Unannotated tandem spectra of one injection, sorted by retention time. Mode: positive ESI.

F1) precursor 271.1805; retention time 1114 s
BEGIN PEAKS
268.894[105]
256.141[379]
254.150[221]
212.144[484]
168.107[505]
156.070[326]
154.071[558]
151.142[442]
144.081[252]
131.153[452]
130.065[410]
128.071[662]
123.110[242]
121.103[410]
119.089[452]
117.156[95]
116.056[358]
115.064[410]
109.093[999]
108.062[337]
107.080[294]
106.057[431]
105.069[852]
99.076[662]
97.093[379]
95.078[431]
93.064[400]
END PEAKS

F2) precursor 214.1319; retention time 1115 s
BEGIN PEAKS
204.975[70]
172.139[350]
168.072[190]
156.080[999]
154.065[410]
145.057[200]
140.167[300]
139.052[300]
129.066[180]
122.108[350]
115.058[270]
114.087[390]
112.022[529]
111.087[350]
109.002[340]
104.045[410]
92.893[390]
END PEAKS

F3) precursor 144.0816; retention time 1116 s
BEGIN PEAKS
127.035[541]
126.048[255]
114.043[53]
113.028[999]
112.017[579]
101.082[308]
94.989[353]
END PEAKS

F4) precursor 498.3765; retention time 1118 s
BEGIN PEAKS
463.341[193]
446.340[227]
445.330[917]
435.243[58]
428.310[190]
427.320[999]
414.256[42]
413.259[73]
370.149[57]
357.166[42]
356.274[50]
355.266[250]
337.252[238]
299.098[70]
283.177[109]
143.083[85]
107.091[49]
105.074[67]
93.061[48]
END PEAKS

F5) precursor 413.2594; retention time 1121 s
BEGIN PEAKS
413.264[999]
411.209[44]
397.226[31]
396.297[53]
395.292[28]
378.296[143]
364.081[37]
361.267[31]
357.276[29]
353.251[33]
351.308[59]
350.287[51]
349.151[27]
338.265[151]
332.303[27]
295.146[36]
288.083[28]
285.123[32]
284.082[37]
272.176[32]
271.173[91]
270.201[32]
266.218[52]
132.083[31]
130.066[28]
120.069[30]
116.066[31]
105.066[37]
END PEAKS

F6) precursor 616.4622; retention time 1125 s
BEGIN PEAKS
616.459[999]
600.421[107]
599.443[315]
493.305[68]
483.370[65]
475.227[88]
405.781[65]
398.188[84]
391.283[90]
389.203[69]
387.167[67]
378.124[65]
373.283[101]
373.040[63]
371.169[75]
367.185[87]
363.124[75]
350.232[64]
349.249[79]
291.205[173]
279.200[82]
270.169[63]
269.264[61]
263.093[88]
258.063[67]
117.087[97]
114.050[64]
105.064[100]
END PEAKS

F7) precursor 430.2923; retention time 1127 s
BEGIN PEAKS
428.157[594]
412.270[702]
411.346[702]
411.186[823]
400.244[553]
399.108[648]
396.387[621]
394.331[797]
391.256[553]
389.158[999]
381.430[540]
313.231[877]
300.097[567]
299.139[729]
298.151[729]
295.225[580]
277.065[553]
275.038[607]
270.119[621]
267.118[837]
265.095[526]
261.135[621]
259.122[567]
111.036[540]
105.063[540]
103.055[715]
97.060[567]
96.095[526]
END PEAKS

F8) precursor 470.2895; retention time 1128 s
BEGIN PEAKS
468.263[206]
450.214[110]
434.339[113]
416.330[182]
415.316[314]
409.166[125]
408.294[127]
398.317[237]
397.313[999]
379.295[164]
367.170[104]
357.256[82]
339.124[134]
331.137[108]
327.049[104]
325.240[108]
322.132[86]
313.103[113]
294.116[77]
291.227[82]
284.087[82]
279.108[77]
275.792[86]
207.091[77]
157.129[79]
121.062[79]
107.088[158]
106.075[82]
END PEAKS

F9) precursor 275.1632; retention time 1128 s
BEGIN PEAKS
275.163[280]
273.161[224]
187.072[272]
139.108[280]
135.049[240]
134.102[272]
130.063[248]
127.908[96]
127.840[72]
125.056[344]
118.084[999]
117.070[264]
115.053[360]
114.988[336]
110.098[336]
102.098[416]
102.042[192]
100.073[424]
95.085[160]
91.048[280]
END PEAKS

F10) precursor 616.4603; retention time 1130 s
BEGIN PEAKS
616.464[999]
614.281[146]
601.479[146]
600.442[271]
599.437[997]
542.280[95]
541.387[106]
485.282[91]
434.199[100]
407.980[87]
407.294[100]
390.279[87]
389.156[104]
388.345[87]
378.166[93]
367.276[161]
365.160[93]
360.226[99]
357.105[110]
349.256[218]
345.123[136]
321.114[87]
305.196[87]
291.213[573]
291.067[91]
118.091[93]
117.090[525]
96.053[91]
END PEAKS

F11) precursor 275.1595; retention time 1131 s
BEGIN PEAKS
273.295[281]
273.088[404]
259.786[67]
259.130[157]
256.153[281]
180.917[112]
144.079[999]
133.069[426]
130.061[146]
124.905[112]
119.020[157]
118.070[561]
103.050[494]
95.081[662]
91.054[415]
END PEAKS

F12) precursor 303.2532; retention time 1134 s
BEGIN PEAKS
301.156[374]
293.789[137]
287.236[160]
285.238[221]
284.996[76]
276.179[305]
275.211[282]
256.217[290]
255.091[61]
206.902[214]
195.178[53]
159.999[191]
148.068[275]
146.055[282]
144.078[313]
131.088[503]
130.069[229]
126.040[389]
121.098[313]
115.077[343]
113.068[320]
109.091[305]
105.066[214]
103.056[305]
95.081[305]
91.048[999]
END PEAKS

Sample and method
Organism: Bacillus
Mass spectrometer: micrOTOF-Q II
This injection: method: C18 reverse phase, ESI positive, micrOTOF-Q II; medium: A1 liquid medium; extract: ethyl acetate; insecticidal activity class: C; material: bacterial culture extract; setting: marine, Antarctica
Title: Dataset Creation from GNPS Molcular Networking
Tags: Marine, Bacteria
